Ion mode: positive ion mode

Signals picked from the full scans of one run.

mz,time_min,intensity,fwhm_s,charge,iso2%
740.529,8.14,2.9e4,3,1,30
834.593,8.14,2.7e4,12,1,-
804.833,8.14,2.3e4,3,1,-
265.253,8.15,3.2e4,3,1,-
850.551,8.15,2.7e4,6,1,28
449.287,8.16,3.6e4,73,-,-
310.309,8.21,2.9e4,4,1,-
284.295,8.23,3.3e4,3,1,-
758.567,8.38,9.5e4,74,1,-
785.584,8.41,2.5e4,35,-,-
732.554,8.47,6.6e4,26,1,-
279.096,8.51,4.9e4,3,1,-
561.412,8.52,2.8e4,4,1,-
605.437,8.52,2.6e4,4,1,-
413.266,8.59,3.3e5,5,1,2
414.265,8.59,5.5e4,2,1,-
391.283,8.59,4.3e4,5,1,-
338.342,8.75,2.8e5,3,1,2
304.305,9.00,4.8e4,3,-,-
144.982,9.02,2.9e4,137,-,-
304.303,9.50,4.3e4,2,-,-
124.088,9.51,1.6e5,138,-,-
531.407,9.55,5.6e4,3,1,10
553.387,9.55,1.3e5,3,1,7
209.202,10.00,2.2e4,2,-,-
429.373,10.20,6.4e4,4,1,7
279.095,10.50,4.3e4,1,1,-
370.357,10.50,3.6e4,1,-,-
369.353,10.51,3.7e4,6,-,-
196.171,10.57,5.2e4,3,1,-
144.984,10.58,1.3e6,2,1,42
103.956,10.58,7.5e5,2,1,42
493.312,10.58,7.1e4,3,1,4
147.106,10.58,2.2e4,1,-,-
124.088,10.58,2.5e5,5,-,-
537.341,10.58,7.5e4,3,1,-
581.366,10.58,6.8e4,3,1,-
449.288,10.58,5.7e4,3,1,-
413.266,10.58,5.1e4,2,1,-
625.390,10.58,4.7e4,2,1,-
